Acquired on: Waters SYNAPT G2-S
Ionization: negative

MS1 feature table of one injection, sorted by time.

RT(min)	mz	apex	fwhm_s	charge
11.19	690.361	6.1e2	21	-
11.19	808.471	5.1e2	15	-
11.19	677.428	4.6e2	34	-
11.19	836.541	3.7e2	11	-
11.19	649.362	3.6e2	11	-
11.19	806.536	3.5e2	8	-
11.19	918.459	3.5e2	14	-
11.21	640.291	1.8e3	5	-
11.21	311.296	1.6e3	9	-
11.21	646.370	1.2e3	8	-
11.21	618.476	7.2e2	24	-
11.21	802.490	5.6e2	18	-
11.21	767.487	4.9e2	30	-
11.21	834.476	4.7e2	6	-
11.21	621.370	4.7e2	4	-
11.23	931.598	1.9e3	43	-
11.23	620.355	1.6e3	8	-
11.23	874.462	1.0e3	19	-
11.23	770.556	9.1e2	16	1
11.23	858.474	9.0e2	26	-
11.23	702.396	8.3e2	9	-
11.23	740.407	8.0e2	12	-
11.23	606.249	7.4e2	4	-
11.23	844.568	6.7e2	62	-
11.23	634.331	5.7e2	25	-
11.23	721.261	5.6e2	10	-
11.23	838.560	5.3e2	15	-
11.23	802.497	4.5e2	28	-
11.23	795.564	3.5e2	13	-
11.24	874.569	2.7e3	20	1
11.24	793.499	2.2e3	22	1
11.24	812.435	1.8e3	11	-
11.24	839.483	1.6e3	22	1
11.24	954.585	1.5e3	6	-
11.24	889.472	1.3e3	22	-
11.24	734.473	1.2e3	11	1
11.24	844.493	8.2e2	16	-
11.24	721.255	6.3e2	17	-
11.24	718.392	5.8e2	10	-
11.24	882.479	5.6e2	7	-
11.24	1028.510	4.8e2	11	-
11.24	949.524	4.4e2	9	-
11.24	478.293	4.4e2	30	-
11.24	806.526	4.1e2	18	-
11.24	665.399	3.7e2	14	-
11.24	854.511	3.6e2	12	-
11.26	471.266	2.0e3	19	1
11.26	843.514	1.7e3	20	-
11.26	897.564	1.5e3	25	-
11.26	524.277	1.5e3	28	1
11.26	770.501	1.3e3	12	-
11.26	841.548	1.1e3	11	-
11.26	838.450	1.0e3	15	-
11.26	574.451	9.6e2	15	-
11.26	778.497	9.3e2	22	1
11.26	868.566	8.2e2	27	-
11.26	815.485	8.1e2	28	-
11.26	780.551	7.8e2	28	-
11.26	830.517	6.8e2	4	-
11.26	825.463	6.6e2	12	-
11.26	910.540	6.2e2	21	-
11.26	856.459	6.1e2	13	-
11.26	782.530	6.1e2	29	-
11.26	605.375	5.9e2	15	-
11.26	810.561	5.8e2	23	-
11.26	776.483	5.7e2	31	-
11.26	931.521	5.2e2	17	-
11.26	590.448	4.9e2	10	-
11.26	870.520	4.8e2	6	-
11.26	842.513	4.6e2	13	-
11.26	339.198	3.5e2	5	-
11.28	474.255	1.0e3	22	-
11.28	883.523	7.2e2	12	1
11.28	846.505	5.9e2	21	-
11.28	474.104	5.4e2	22	-
11.28	852.501	5.3e2	30	-
11.28	936.598	5.1e2	37	-
11.28	422.228	4.9e2	23	-
11.28	473.991	4.5e2	7	-
11.28	901.501	3.9e2	11	-
11.28	836.509	3.6e2	8	-
11.30	474.168	1.0e3	5	-
11.30	474.128	8.9e2	6	-
11.30	459.260	8.9e2	19	-
11.30	843.448	7.8e2	6	-
11.30	474.202	5.1e2	8	-
11.31	791.481	1.0e3	15	-
11.31	840.572	4.9e2	37	-
11.31	903.492	3.9e2	9	-
11.35	573.206	2.4e3	15	1
11.35	474.236	1.2e3	24	-
11.35	474.148	8.6e2	16	-
11.35	817.561	6.2e2	8	-
11.35	770.506	5.5e2	8	-
11.38	297.243	3.1e3	5	-
11.38	824.467	1.1e3	15	1
11.38	474.186	9.8e2	21	-
11.38	622.370	5.3e2	9	-
11.38	474.082	5.1e2	21	-
11.38	831.472	4.8e2	7	-
11.38	588.464	4.3e2	18	-
11.38	779.500	3.6e2	16	-
11.39	474.314	1.7e3	14	-
11.39	441.219	1.4e3	20	1
11.39	796.509	1.1e3	9	1
11.39	474.374	1.0e3	13	-
11.39	474.228	9.1e2	8	-
11.39	474.158	8.9e2	21	-
11.39	911.580	8.0e2	22	-
11.39	606.374	7.0e2	6	-
11.39	474.053	6.6e2	8	-
11.39	251.048	6.0e2	13	-
11.39	894.472	5.6e2	12	-
11.39	808.545	5.4e2	24	-
11.39	870.528	5.0e2	13	-
11.39	474.424	4.1e2	6	-
11.39	850.468	3.8e2	9	-
11.41	860.414	3.4e3	16	1
11.41	564.330	2.1e3	4	-
11.41	474.246	1.9e3	20	-
11.41	688.380	1.4e3	7	1
11.41	474.212	1.4e3	8	-
11.41	901.586	1.0e3	24	-
11.41	474.116	9.4e2	12	-
11.41	443.235	7.9e2	18	-
11.41	333.246	6.0e2	22	-
11.41	844.486	5.1e2	8	-
11.41	474.464	4.9e2	8	-
11.41	479.277	4.3e2	5	-
11.41	524.298	4.3e2	8	-
11.41	862.453	3.8e2	20	-
11.41	618.341	3.6e2	16	-
11.41	821.506	3.5e2	11	-
11.41	473.959	3.4e2	14	-
11.43	631.302	2.2e3	4	-
11.43	816.560	1.1e3	9	-
11.43	474.349	1.0e3	11	-
11.43	267.079	7.8e2	14	-
11.43	688.390	6.5e2	9	-
11.43	474.409	5.1e2	10	-
11.43	473.430	4.4e2	17	-
11.44	660.386	1.0e3	5	-
11.44	474.093	5.8e2	17	-
11.44	365.233	4.9e2	6	-
11.44	662.400	4.0e2	7	-
11.44	475.370	4.0e2	9	-
11.44	475.339	3.8e2	8	-
11.46	467.313	5.5e2	12	-
11.46	770.548	5.4e2	12	-
11.48	474.328	8.7e2	9	-
11.50	474.174	8.9e2	11	1
11.50	474.071	8.8e2	14	-
11.50	474.223	6.2e2	12	-
11.50	413.232	5.7e2	9	-
11.50	475.209	4.3e2	17	-
11.51	884.561	2.4e3	28	1
11.51	819.569	1.9e3	5	-
11.51	672.386	1.8e3	4	-
11.51	632.354	1.7e3	6	-
11.51	842.551	1.7e3	16	1
11.51	494.324	1.6e3	6	1
11.51	466.306	1.6e3	25	-
11.51	702.394	1.4e3	5	1
11.51	910.572	1.3e3	13	-
11.51	776.518	1.0e3	6	1
11.51	712.488	8.7e2	6	-
11.51	477.293	8.0e2	20	-
11.51	844.517	7.8e2	9	-
11.51	860.562	6.9e2	9	1
11.51	888.476	6.9e2	15	-
11.51	712.417	6.0e2	7	-
11.51	778.534	5.5e2	8	-
11.51	875.591	5.3e2	6	-
11.51	913.594	4.8e2	26	-
11.51	827.483	4.8e2	9	-
11.51	804.513	4.7e2	11	1
11.51	869.503	4.6e2	9	1
11.51	205.159	4.4e2	17	-
11.51	736.518	4.3e2	8	-
11.51	475.159	4.2e2	7	-
11.51	906.544	4.1e2	14	-
11.51	938.607	3.8e2	20	-
11.51	907.598	3.8e2	15	-
11.51	646.370	3.5e2	15	-
11.51	836.509	3.4e2	8	-
11.53	816.549	3.4e3	6	1
11.53	794.554	2.8e3	5	-
11.53	749.529	2.6e3	6	1
11.53	834.527	1.6e3	6	1
11.53	770.562	1.5e3	7	-
11.53	872.561	1.4e3	10	-
11.53	752.521	1.4e3	6	1
11.53	698.510	1.4e3	5	1
11.53	474.194	8.6e2	11	-
11.53	474.131	7.3e2	7	-
11.53	892.533	7.0e2	7	-
11.53	869.520	6.9e2	8	-
11.53	501.280	6.5e2	29	-
11.53	812.440	5.6e2	8	-
11.53	678.268	5.4e2	5	-
11.53	481.311	5.1e2	6	-
11.53	869.572	5.0e2	17	-
11.53	828.497	4.7e2	6	-
11.53	321.227	4.5e2	9	-
11.53	946.538	4.4e2	10	-
11.53	890.572	4.2e2	5	-
11.53	474.423	4.2e2	9	-
11.53	795.504	3.7e2	11	-
11.53	473.233	3.7e2	9	-
11.53	841.537	3.6e2	5	-
11.53	773.520	3.4e2	6	-
11.56	910.578	1.2e3	34	-
11.56	875.466	3.9e2	8	-
11.58	493.295	3.3e3	4	1
11.59	848.449	7.8e2	17	-
11.59	473.253	5.8e2	21	-
11.59	574.215	5.1e2	6	-
11.61	317.248	5.5e2	5	-
11.61	474.204	4.4e2	9	-
11.63	777.455	7.3e2	7	-
11.63	847.433	4.7e2	7	-
11.63	730.426	4.3e2	11	-
11.63	817.444	4.3e2	7	-
11.63	906.573	3.8e2	6	-
11.63	839.471	3.5e2	13	-
11.64	634.370	1.2e3	5	-
11.64	690.430	6.2e2	4	-
11.68	822.431	9.3e2	13	-
11.68	818.524	6.9e2	8	-
11.68	852.554	6.1e2	8	-
11.68	795.574	4.6e2	9	-
11.68	737.490	3.4e2	6	-
11.70	494.325	1.0e3	7	1
11.70	820.528	7.2e2	11	-
11.70	662.438	6.5e2	5	1
11.70	825.472	4.2e2	5	-
11.70	894.483	4.1e2	13	-
11.70	526.294	4.1e2	7	-
11.70	474.357	3.8e2	12	-
11.70	606.376	3.6e2	8	-
11.71	267.232	2.6e3	5	-
11.71	848.554	6.7e2	11	-
11.74	898.530	8.7e2	4	-
11.74	818.574	7.6e2	17	-
11.74	879.597	4.6e2	8	-
11.74	906.599	4.3e2	7	-
11.74	474.150	4.1e2	11	-
11.74	844.476	3.7e2	16	-
11.76	490.261	3.6e2	7	-
11.79	823.437	7.0e2	22	-
11.79	849.450	5.0e2	37	-
11.83	577.343	1.6e3	4	-
11.83	541.366	1.1e3	4	-
11.83	277.122	1.0e3	4	-
11.84	474.160	4.0e2	11	-
11.86	535.398	1.1e3	5	1
11.86	899.535	9.1e2	6	-
11.88	824.449	3.4e2	8	-
11.92	313.238	1.1e3	5	-
11.92	878.591	9.7e2	13	-
11.94	394.332	2.2e3	5	-
11.94	439.284	1.3e3	10	1
11.94	458.255	5.6e2	19	-
11.94	700.416	4.4e2	7	-
11.96	851.560	2.1e3	49	1
11.96	500.277	1.8e3	9	1
11.96	867.510	1.6e3	9	-
11.96	912.591	1.4e3	8	1
11.96	820.517	1.3e3	9	1
11.96	822.435	1.3e3	27	-
11.96	873.564	1.2e3	8	-
11.96	752.521	1.1e3	7	1
11.96	869.468	1.0e3	14	-
11.96	848.447	9.1e2	11	-
11.96	886.427	8.7e2	11	1
11.96	878.565	7.7e2	7	-
11.96	773.473	7.0e2	8	1
11.96	782.529	6.3e2	8	-
11.96	778.501	5.9e2	8	1
11.96	911.583	5.3e2	10	-
11.96	843.508	5.2e2	10	-
11.96	736.489	5.2e2	8	-
11.96	480.307	5.1e2	9	-
11.96	808.476	4.9e2	16	-
11.96	605.372	4.8e2	8	-
11.96	525.275	4.7e2	4	-
11.96	736.523	4.2e2	11	-
11.96	824.437	4.1e2	9	-
11.96	622.331	4.0e2	13	1
11.96	771.571	3.9e2	11	-
11.96	942.601	3.8e2	5	-
11.96	660.387	3.6e2	7	-
11.96	805.556	3.5e2	15	-
11.96	770.498	3.4e2	9	-
11.98	794.564	3.0e3	8	1
11.98	772.524	2.0e3	8	1
11.98	925.559	1.4e3	22	-
11.98	354.301	1.3e3	4	-
11.98	808.489	1.3e3	8	1
11.98	885.566	1.1e3	9	-
11.98	712.489	1.0e3	7	-
11.98	846.435	9.1e2	29	1
11.98	729.523	8.4e2	6	-
11.98	750.504	6.9e2	13	-
11.98	776.559	6.5e2	12	-
11.98	843.516	6.5e2	8	-
11.98	840.471	6.1e2	19	1
11.98	754.535	5.9e2	9	-
11.98	950.572	5.8e2	11	1
11.98	875.563	5.8e2	7	-
11.98	327.232	5.6e2	10	1
11.98	869.525	5.1e2	13	1
11.98	839.482	4.8e2	8	-
11.98	474.316	4.3e2	24	-
11.98	724.487	4.0e2	9	1
11.98	595.320	3.8e2	11	-
11.98	798.526	3.6e2	20	1
11.99	728.520	1.7e3	7	1
11.99	776.518	7.8e2	8	-
11.99	869.579	5.6e2	10	1
11.99	841.431	5.2e2	8	-
11.99	843.555	4.8e2	17	-
11.99	875.544	4.7e2	8	-
11.99	809.482	4.5e2	11	1
11.99	688.380	3.5e2	11	-
12.01	763.508	1.9e3	8	-
12.01	750.535	1.3e3	8	1
12.01	778.532	6.8e2	14	-
12.01	841.497	6.3e2	7	-
12.01	526.293	5.5e2	11	-
12.01	870.542	4.2e2	7	-
12.01	824.539	3.5e2	14	-
12.03	303.232	1.6e3	11	1
12.03	524.277	1.1e3	9	-
12.03	770.546	9.5e2	8	-
12.03	868.512	8.7e2	15	-
12.03	838.555	6.7e2	8	-
12.03	819.566	4.8e2	6	-
12.03	880.584	4.4e2	9	-
12.03	713.492	4.3e2	11	-
12.03	777.561	3.5e2	12	-
12.04	874.542	9.2e2	13	-
12.04	458.293	5.4e2	11	-
12.04	777.527	3.7e2	10	-
12.04	751.507	3.5e2	9	1
12.11	457.286	1.7e3	10	1
12.11	844.464	1.1e3	35	-
12.11	876.567	7.6e2	7	1
12.14	844.492	4.9e2	9	-
12.16	905.580	4.4e2	12	-
12.18	862.442	5.2e2	21	-
12.18	848.564	5.2e2	8	-
12.18	776.522	5.0e2	21	-
12.18	712.416	4.9e2	5	-
12.18	750.514	4.2e2	12	-
12.19	660.422	1.3e3	5	-
12.19	854.552	5.7e2	17	-
12.19	838.560	3.8e2	21	-
12.21	868.524	1.4e3	14	-
12.21	925.564	8.9e2	5	-
12.21	485.271	6.7e2	7	1
12.21	844.504	4.3e2	12	1
12.21	845.467	3.4e2	19	-
12.23	878.569	8.4e2	14	-
12.23	780.551	4.8e2	13	-
12.23	776.551	4.3e2	11	-
12.25	674.399	4.9e2	9	-
12.26	815.530	4.4e2	9	-
12.26	922.537	3.9e2	20	-
12.26	890.465	3.8e2	7	-
12.29	816.531	4.1e2	10	1
12.29	893.477	4.0e2	16	1
12.31	869.534	5.0e2	38	-
12.31	895.550	3.9e2	29	-
12.34	333.281	4.0e2	8	-
12.36	841.439	1.0e3	8	-
12.36	836.435	6.0e2	25	-
12.36	874.584	4.5e2	10	-
12.39	295.264	9.1e2	5	-
12.43	852.578	4.6e2	9	-
12.47	840.436	2.8e3	36	-
12.47	942.607	4.1e2	18	-
12.53	860.418	3.4e2	9	-
12.54	929.597	5.2e2	6	-
12.56	466.306	5.4e2	41	-
12.59	874.576	4.2e2	16	-
12.61	869.474	6.8e2	7	-
12.61	573.484	3.5e2	12	-
12.63	536.503	7.1e2	8	1
12.63	341.269	6.6e2	5	-
12.63	572.481	5.3e2	12	-
12.66	582.507	2.0e3	11	1
12.71	827.566	5.4e2	15	-
12.71	891.464	5.3e2	6	-
12.71	942.598	3.6e2	13	1
12.73	769.546	2.3e3	5	1
12.73	819.513	2.0e3	10	1
12.73	817.499	1.2e3	7	-
12.73	954.595	1.0e3	6	-
12.73	914.573	1.0e3	16	1
